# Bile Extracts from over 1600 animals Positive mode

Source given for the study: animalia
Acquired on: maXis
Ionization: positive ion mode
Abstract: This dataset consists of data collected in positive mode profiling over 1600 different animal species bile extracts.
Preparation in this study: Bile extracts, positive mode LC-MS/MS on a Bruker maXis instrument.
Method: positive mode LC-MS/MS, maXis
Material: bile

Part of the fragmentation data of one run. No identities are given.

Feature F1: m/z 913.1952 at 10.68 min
mz:913.1932 relInt:100
mz:355.0665 relInt:4
mz:299.0605 relInt:3
mz:357.0650 relInt:3
mz:356.0687 relInt:3
mz:359.0307 relInt:2
mz:371.0930 relInt:2
mz:223.0599 relInt:2
mz:373.0946 relInt:2
mz:361.0245 relInt:1

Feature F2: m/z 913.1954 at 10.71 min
mz:913.1970 relInt:100
mz:355.0646 relInt:4
mz:356.0692 relInt:4
mz:299.0609 relInt:2
mz:359.0258 relInt:2
mz:357.0652 relInt:2
mz:372.1011 relInt:2
mz:223.0587 relInt:2
mz:373.0777 relInt:1
mz:361.0174 relInt:1

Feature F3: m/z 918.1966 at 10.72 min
mz:915.1968 relInt:100
mz:916.1934 relInt:80
mz:914.1958 relInt:54
mz:918.1919 relInt:22
mz:851.7087 relInt:15
mz:852.7042 relInt:9
mz:916.0562 relInt:8
mz:914.9279 relInt:4
mz:853.7160 relInt:3
mz:226.9491 relInt:3

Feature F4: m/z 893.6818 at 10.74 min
mz:825.6922 relInt:100
mz:826.6913 relInt:39
mz:826.6000 relInt:14
mz:827.7299 relInt:12
mz:827.6861 relInt:12
mz:543.4440 relInt:11
mz:226.9539 relInt:9
mz:826.5247 relInt:8
mz:146.9751 relInt:6
mz:599.5063 relInt:6

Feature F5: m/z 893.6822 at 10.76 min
mz:825.6973 relInt:100
mz:826.6866 relInt:38
mz:827.7090 relInt:16
mz:549.4697 relInt:8
mz:575.4953 relInt:7
mz:226.9525 relInt:7
mz:827.6185 relInt:6
mz:521.4488 relInt:5
mz:543.4272 relInt:5
mz:892.1472 relInt:5

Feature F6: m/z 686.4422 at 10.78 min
mz:686.4456 relInt:100
mz:684.6429 relInt:16
mz:683.6408 relInt:16
mz:360.0244 relInt:15
mz:355.0770 relInt:13
mz:277.1677 relInt:9
mz:358.0495 relInt:9
mz:239.0874 relInt:8
mz:304.2952 relInt:8

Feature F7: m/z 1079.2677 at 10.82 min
mz:1077.2653 relInt:100
mz:1079.2668 relInt:95
mz:357.0680 relInt:5
mz:226.9506 relInt:4
mz:158.9621 relInt:4
mz:1077.0619 relInt:4
mz:1077.0077 relInt:3
mz:301.0618 relInt:2
mz:299.0560 relInt:2
mz:301.1367 relInt:2

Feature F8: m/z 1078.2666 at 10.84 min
mz:1078.2694 relInt:100
mz:355.0723 relInt:5
mz:226.9443 relInt:4
mz:361.0327 relInt:3
mz:357.0708 relInt:3
mz:371.0739 relInt:3
mz:299.0500 relInt:3
mz:372.0963 relInt:3
mz:360.0293 relInt:3
mz:430.0918 relInt:3

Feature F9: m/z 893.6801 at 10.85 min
mz:825.6891 relInt:100
mz:826.7041 relInt:51
mz:891.2023 relInt:45
mz:827.6807 relInt:12
mz:827.7296 relInt:11
mz:543.4221 relInt:9
mz:549.4763 relInt:9
mz:571.4683 relInt:7
mz:216.9250 relInt:6
mz:226.9488 relInt:6

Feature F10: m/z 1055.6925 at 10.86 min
mz:226.9493 relInt:100
mz:158.9642 relInt:72
mz:851.7107 relInt:15
mz:852.7480 relInt:10
mz:852.6436 relInt:7
mz:852.7056 relInt:7
mz:227.9403 relInt:5
mz:252.9767 relInt:4
mz:227.9654 relInt:4
mz:442.9067 relInt:4

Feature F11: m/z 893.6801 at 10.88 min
mz:825.6961 relInt:100
mz:826.6983 relInt:49
mz:891.2203 relInt:27
mz:825.6107 relInt:19
mz:827.6989 relInt:13
mz:597.4660 relInt:6
mz:828.7144 relInt:5
mz:543.4260 relInt:5
mz:826.5844 relInt:5
mz:226.9500 relInt:4

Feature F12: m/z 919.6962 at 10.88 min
mz:851.7141 relInt:100
mz:852.7150 relInt:61
mz:851.6130 relInt:29
mz:853.7128 relInt:22
mz:569.4592 relInt:13
mz:916.1703 relInt:11
mz:851.5590 relInt:11
mz:853.6492 relInt:10
mz:915.1701 relInt:10
mz:917.1807 relInt:10

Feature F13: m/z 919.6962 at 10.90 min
mz:851.7164 relInt:100
mz:852.7062 relInt:70
mz:853.7170 relInt:16
mz:916.1832 relInt:12
mz:853.6758 relInt:11
mz:850.6738 relInt:9
mz:571.4708 relInt:9
mz:854.6735 relInt:7
mz:852.5630 relInt:6
mz:917.2099 relInt:6

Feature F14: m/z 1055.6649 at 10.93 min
mz:226.9489 relInt:100
mz:158.9632 relInt:58
mz:851.7070 relInt:13
mz:226.9058 relInt:7
mz:852.6979 relInt:4
mz:852.6074 relInt:4
mz:227.9564 relInt:4
mz:227.9314 relInt:3
mz:850.6989 relInt:3
mz:159.0237 relInt:3

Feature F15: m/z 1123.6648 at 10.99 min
mz:226.9496 relInt:100
mz:294.9331 relInt:29
mz:158.9621 relInt:27
mz:851.7123 relInt:11
mz:852.7008 relInt:9
mz:294.8892 relInt:6
mz:850.7067 relInt:5
mz:227.9541 relInt:4
mz:851.6516 relInt:4
mz:254.0270 relInt:3

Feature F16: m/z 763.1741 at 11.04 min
mz:763.1811 relInt:100
mz:300.0587 relInt:11
mz:299.0634 relInt:10
mz:359.0345 relInt:9
mz:239.0878 relInt:8
mz:301.0562 relInt:8
mz:360.0226 relInt:8
mz:169.0545 relInt:7
mz:417.0384 relInt:7
mz:225.0394 relInt:7

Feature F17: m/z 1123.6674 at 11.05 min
mz:226.9511 relInt:100
mz:158.9648 relInt:33
mz:294.9385 relInt:16
mz:158.9455 relInt:12
mz:852.7149 relInt:8
mz:851.7265 relInt:6
mz:227.9539 relInt:5
mz:851.6712 relInt:4
mz:228.9458 relInt:3

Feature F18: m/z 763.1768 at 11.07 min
mz:763.1779 relInt:100
mz:301.0604 relInt:6
mz:300.0611 relInt:6
mz:299.0628 relInt:5
mz:359.0264 relInt:4
mz:360.0257 relInt:4
mz:167.0557 relInt:3
mz:225.0427 relInt:3
mz:361.0216 relInt:3
mz:417.0317 relInt:3

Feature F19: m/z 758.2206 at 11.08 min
mz:299.0609 relInt:100
mz:359.0272 relInt:68
mz:167.0557 relInt:50
mz:239.0939 relInt:48
mz:300.0616 relInt:38
mz:225.0442 relInt:25
mz:360.0271 relInt:20
mz:415.0228 relInt:20
mz:355.0710 relInt:19
mz:301.0586 relInt:16

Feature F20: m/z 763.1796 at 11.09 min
mz:763.1787 relInt:100
mz:299.0625 relInt:7
mz:300.0638 relInt:6
mz:301.0552 relInt:5
mz:167.0555 relInt:4
mz:239.0928 relInt:4
mz:225.0412 relInt:4
mz:360.0339 relInt:4
mz:359.0289 relInt:3
mz:361.0261 relInt:3

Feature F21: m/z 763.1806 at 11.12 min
mz:763.1785 relInt:100
mz:299.0591 relInt:8
mz:361.0223 relInt:5
mz:167.0557 relInt:5
mz:239.0942 relInt:4
mz:360.0305 relInt:4
mz:301.0551 relInt:4
mz:300.0598 relInt:3
mz:240.0987 relInt:2
mz:359.0249 relInt:2

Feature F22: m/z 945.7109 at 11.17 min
mz:877.7233 relInt:100
mz:878.7316 relInt:55
mz:943.2193 relInt:20
mz:879.7380 relInt:19
mz:944.2098 relInt:13
mz:595.4736 relInt:12
mz:877.5825 relInt:11
mz:942.2045 relInt:10
mz:596.4780 relInt:9
mz:879.6681 relInt:8

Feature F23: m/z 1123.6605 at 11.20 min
mz:226.9490 relInt:100
mz:158.9613 relInt:31
mz:294.9389 relInt:26
mz:852.7083 relInt:15
mz:851.7597 relInt:8
mz:205.0356 relInt:8
mz:174.0040 relInt:5
mz:296.8867 relInt:5

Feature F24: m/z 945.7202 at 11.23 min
mz:877.7203 relInt:100
mz:878.7375 relInt:60
mz:879.7303 relInt:17
mz:877.5952 relInt:9
mz:597.4446 relInt:7
mz:943.2267 relInt:7
mz:576.5042 relInt:6
mz:881.7690 relInt:6
mz:944.2034 relInt:5
mz:595.4730 relInt:5

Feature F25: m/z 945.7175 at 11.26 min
mz:877.7216 relInt:100
mz:878.7344 relInt:77
mz:879.7253 relInt:27
mz:595.4782 relInt:8
mz:575.5038 relInt:7
mz:623.4931 relInt:6
mz:943.1978 relInt:6
mz:597.4692 relInt:6
mz:879.6188 relInt:6
mz:597.3840 relInt:5

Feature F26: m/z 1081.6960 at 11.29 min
mz:226.9494 relInt:100
mz:158.9643 relInt:61
mz:877.7220 relInt:12
mz:227.9444 relInt:8
mz:878.7134 relInt:5

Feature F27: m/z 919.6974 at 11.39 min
mz:851.7085 relInt:100
mz:852.7119 relInt:56
mz:853.7265 relInt:33
mz:852.6390 relInt:16
mz:597.4954 relInt:15
mz:917.7405 relInt:12
mz:575.4943 relInt:8
mz:573.4875 relInt:7
mz:571.4688 relInt:7
mz:549.4723 relInt:6

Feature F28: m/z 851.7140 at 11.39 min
mz:851.7068 relInt:100
mz:571.4752 relInt:13
mz:595.4379 relInt:9
mz:571.4320 relInt:9
mz:597.4651 relInt:7
mz:574.4883 relInt:7
mz:226.2176 relInt:7
mz:569.3833 relInt:6
mz:549.4741 relInt:6
mz:547.4686 relInt:6

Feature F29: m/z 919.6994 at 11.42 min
mz:851.7047 relInt:100
mz:852.7076 relInt:70
mz:853.7154 relInt:13
mz:853.6912 relInt:12
mz:597.4842 relInt:10
mz:917.7518 relInt:10
mz:595.4449 relInt:9
mz:548.4459 relInt:6
mz:573.4800 relInt:6
mz:852.5672 relInt:6

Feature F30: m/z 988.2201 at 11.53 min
mz:988.2222 relInt:100
mz:355.0661 relInt:7
mz:851.6995 relInt:7
mz:852.7263 relInt:4
mz:373.1008 relInt:3
mz:299.0631 relInt:3
mz:356.0739 relInt:3
mz:359.0167 relInt:2
mz:357.0590 relInt:2
mz:301.0579 relInt:2

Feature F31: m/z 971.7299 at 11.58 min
mz:903.7422 relInt:100
mz:904.7489 relInt:66
mz:905.7491 relInt:19
mz:623.4981 relInt:13
mz:903.6408 relInt:12
mz:621.4914 relInt:10
mz:624.5005 relInt:10
mz:902.7286 relInt:8
mz:903.4766 relInt:8
mz:622.5064 relInt:7

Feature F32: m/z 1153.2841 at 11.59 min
mz:1153.2911 relInt:100
mz:1151.2865 relInt:89
mz:226.9527 relInt:85
mz:294.9399 relInt:17
mz:877.7281 relInt:15
mz:1151.1240 relInt:12
mz:158.9664 relInt:10
mz:1151.0842 relInt:10
mz:357.0701 relInt:8
mz:223.0680 relInt:8

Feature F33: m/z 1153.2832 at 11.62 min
mz:1153.2852 relInt:100
mz:1151.2828 relInt:93
mz:226.9500 relInt:35
mz:158.9625 relInt:16
mz:371.0879 relInt:9
mz:299.0630 relInt:8
mz:878.7228 relInt:7
mz:372.0962 relInt:6
mz:431.0784 relInt:6
mz:877.7191 relInt:6

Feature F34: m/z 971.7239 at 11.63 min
mz:903.7484 relInt:100
mz:904.7444 relInt:41
mz:905.7479 relInt:22
mz:903.6658 relInt:19
mz:904.6633 relInt:18
mz:623.5007 relInt:9
mz:624.4688 relInt:9
mz:903.5876 relInt:8
mz:621.4816 relInt:8
mz:601.5367 relInt:6

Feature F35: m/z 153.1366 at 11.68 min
mz:153.1362 relInt:100
mz:125.1065 relInt:12
mz:111.0830 relInt:7
mz:122.0972 relInt:5

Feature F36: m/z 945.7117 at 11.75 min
mz:877.7315 relInt:100
mz:878.7363 relInt:85
mz:879.7439 relInt:28
mz:597.4902 relInt:18
mz:879.6979 relInt:18
mz:877.5533 relInt:10
mz:575.4986 relInt:10
mz:621.4893 relInt:10
mz:810.5201 relInt:7
mz:573.4598 relInt:7

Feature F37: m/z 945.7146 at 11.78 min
mz:877.7196 relInt:100
mz:878.7299 relInt:67
mz:879.7236 relInt:17
mz:597.4815 relInt:15
mz:878.5876 relInt:6
mz:603.5408 relInt:6
mz:599.4993 relInt:5
mz:575.5084 relInt:5
mz:595.4225 relInt:5
mz:877.5577 relInt:4

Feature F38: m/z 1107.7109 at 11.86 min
mz:226.9508 relInt:100
mz:158.9632 relInt:68
mz:903.7023 relInt:11
mz:903.7601 relInt:10
mz:905.7579 relInt:6
mz:498.9168 relInt:6
mz:226.8958 relInt:5
mz:904.7669 relInt:5
mz:226.8630 relInt:5

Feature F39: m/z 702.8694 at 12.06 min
mz:184.0714 relInt:100
mz:226.9504 relInt:98
mz:158.9651 relInt:22
mz:362.9223 relInt:8
mz:162.0528 relInt:6
mz:699.6542 relInt:5
mz:183.9921 relInt:4
mz:209.1474 relInt:4

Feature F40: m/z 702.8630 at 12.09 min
mz:226.9503 relInt:100
mz:184.0701 relInt:92
mz:158.9632 relInt:36
mz:185.0753 relInt:13
mz:294.9409 relInt:7
mz:700.6968 relInt:5
mz:158.9284 relInt:4
mz:362.9209 relInt:4

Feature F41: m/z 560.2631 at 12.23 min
mz:560.2628 relInt:100
mz:226.9500 relInt:30
mz:158.9647 relInt:14
mz:216.9232 relInt:11
mz:218.9183 relInt:5
mz:352.8487 relInt:3
mz:200.9553 relInt:3
mz:158.9385 relInt:3
mz:352.8927 relInt:2
mz:159.9642 relInt:2

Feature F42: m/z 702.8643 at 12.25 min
mz:184.0724 relInt:100
mz:226.9508 relInt:82
mz:362.9246 relInt:18
mz:430.9088 relInt:13
mz:158.9632 relInt:8
mz:294.9366 relInt:7
mz:185.0744 relInt:6
mz:227.9556 relInt:2
mz:200.9492 relInt:2
mz:363.9279 relInt:2

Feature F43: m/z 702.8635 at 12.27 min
mz:184.0721 relInt:100
mz:226.9504 relInt:72
mz:158.9637 relInt:15
mz:362.9207 relInt:6
mz:185.0764 relInt:4
mz:200.9518 relInt:3
mz:430.9059 relInt:2
mz:227.9523 relInt:2
mz:294.9377 relInt:2
mz:186.0762 relInt:1

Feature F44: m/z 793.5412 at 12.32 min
mz:542.4875 relInt:100
mz:666.4792 relInt:82
mz:725.5566 relInt:71
mz:667.4832 relInt:47
mz:543.4797 relInt:33
mz:226.9473 relInt:22
mz:726.5631 relInt:21
mz:200.9425 relInt:13
mz:146.9788 relInt:12
mz:184.0748 relInt:10

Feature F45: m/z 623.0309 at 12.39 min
mz:540.0086 relInt:100
mz:623.0301 relInt:82
mz:477.9880 relInt:42
mz:558.0179 relInt:31
mz:393.9693 relInt:21
mz:475.9936 relInt:21
mz:455.9875 relInt:19
mz:413.9708 relInt:14
mz:540.9996 relInt:14
mz:415.9688 relInt:12

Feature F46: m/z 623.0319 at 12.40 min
mz:540.0070 relInt:100
mz:623.0339 relInt:81
mz:477.9824 relInt:33
mz:475.9970 relInt:25
mz:558.0204 relInt:25
mz:455.9821 relInt:19
mz:393.9678 relInt:17
mz:413.9768 relInt:15
mz:415.9780 relInt:13
mz:541.0029 relInt:12

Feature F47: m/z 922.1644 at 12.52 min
mz:301.1378 relInt:100
mz:302.1401 relInt:16
mz:319.1295 relInt:3
mz:303.1485 relInt:3
mz:301.0049 relInt:2
mz:342.1616 relInt:2
mz:644.0166 relInt:2
mz:150.9873 relInt:2
mz:595.6680 relInt:2
mz:302.1964 relInt:1

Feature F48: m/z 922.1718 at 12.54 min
mz:301.1392 relInt:100
mz:302.1426 relInt:18
mz:644.0126 relInt:6
mz:303.1483 relInt:4
mz:342.1615 relInt:2
mz:644.9821 relInt:2
mz:158.9639 relInt:1
mz:311.1093 relInt:1
mz:789.9811 relInt:1
mz:746.0294 relInt:1

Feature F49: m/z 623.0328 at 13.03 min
mz:540.0046 relInt:100
mz:623.0299 relInt:84
mz:477.9904 relInt:45
mz:558.0169 relInt:34
mz:475.9937 relInt:27
mz:393.9674 relInt:25
mz:455.9873 relInt:25
mz:413.9765 relInt:18
mz:415.9728 relInt:16
mz:541.0051 relInt:14

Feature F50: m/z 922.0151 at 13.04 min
mz:301.1389 relInt:100
mz:922.0060 relInt:39
mz:302.1408 relInt:17
mz:644.0131 relInt:8
mz:319.1578 relInt:3
mz:303.1403 relInt:2
mz:342.1618 relInt:2
mz:300.8745 relInt:1
mz:671.9576 relInt:1
mz:302.0854 relInt:1

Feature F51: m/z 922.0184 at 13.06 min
mz:301.1371 relInt:100
mz:922.0155 relInt:43
mz:302.1418 relInt:18
mz:643.9971 relInt:5
mz:302.0978 relInt:4
mz:301.0720 relInt:3
mz:303.1484 relInt:3
mz:299.1263 relInt:2
mz:645.9674 relInt:2
mz:302.0538 relInt:2

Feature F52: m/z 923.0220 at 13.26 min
mz:301.1394 relInt:100
mz:302.1430 relInt:14
mz:923.0197 relInt:11
mz:643.9988 relInt:10
mz:303.1397 relInt:2
mz:301.0234 relInt:2
mz:720.7617 relInt:2
mz:258.9162 relInt:1

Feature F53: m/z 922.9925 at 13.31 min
mz:301.1393 relInt:100
mz:302.1444 relInt:21
mz:923.0045 relInt:10
mz:644.0251 relInt:8
mz:303.1431 relInt:4
mz:645.0113 relInt:3
mz:643.9501 relInt:3
mz:300.7643 relInt:2
mz:301.0379 relInt:2
mz:559.8417 relInt:2

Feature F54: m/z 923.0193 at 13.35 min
mz:301.1387 relInt:100
mz:302.1436 relInt:24
mz:923.0186 relInt:17
mz:644.0290 relInt:7
mz:643.9965 relInt:6
mz:303.1541 relInt:4
mz:301.0471 relInt:3
mz:302.0854 relInt:2
mz:319.1569 relInt:2
mz:303.2260 relInt:2

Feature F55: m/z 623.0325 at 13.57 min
mz:540.0048 relInt:100
mz:623.0303 relInt:86
mz:477.9885 relInt:40
mz:558.0161 relInt:36
mz:393.9709 relInt:25
mz:475.9918 relInt:25
mz:455.9873 relInt:19
mz:415.9713 relInt:14
mz:413.9757 relInt:14
mz:331.9505 relInt:12

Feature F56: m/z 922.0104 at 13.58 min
mz:301.1396 relInt:100
mz:922.0145 relInt:67
mz:302.1420 relInt:23
mz:644.0216 relInt:7
mz:303.1430 relInt:6
mz:301.0175 relInt:3
mz:319.1111 relInt:2
mz:639.4649 relInt:2
mz:645.0150 relInt:2
mz:301.8221 relInt:2

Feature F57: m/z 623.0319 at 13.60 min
mz:540.0055 relInt:100
mz:623.0330 relInt:97
mz:477.9907 relInt:40
mz:558.0110 relInt:35
mz:475.9920 relInt:26
mz:393.9685 relInt:22
mz:455.9877 relInt:20
mz:415.9718 relInt:16
mz:413.9778 relInt:15
mz:331.9514 relInt:14

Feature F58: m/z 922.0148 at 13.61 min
mz:301.1377 relInt:100
mz:922.0192 relInt:80
mz:302.1383 relInt:20
mz:644.0027 relInt:12
mz:301.0744 relInt:5
mz:303.1293 relInt:3
mz:645.0459 relInt:3
mz:302.0355 relInt:2
mz:343.1552 relInt:2
mz:194.0028 relInt:2

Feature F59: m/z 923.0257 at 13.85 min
mz:301.1384 relInt:100
mz:302.1484 relInt:20
mz:923.0199 relInt:20
mz:644.0303 relInt:7
mz:789.9996 relInt:5
mz:645.0329 relInt:3
mz:374.2378 relInt:2

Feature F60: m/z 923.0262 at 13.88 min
mz:301.1411 relInt:100
mz:302.1392 relInt:20
mz:923.0154 relInt:17
mz:644.0132 relInt:6
mz:342.1619 relInt:4
mz:644.9956 relInt:3
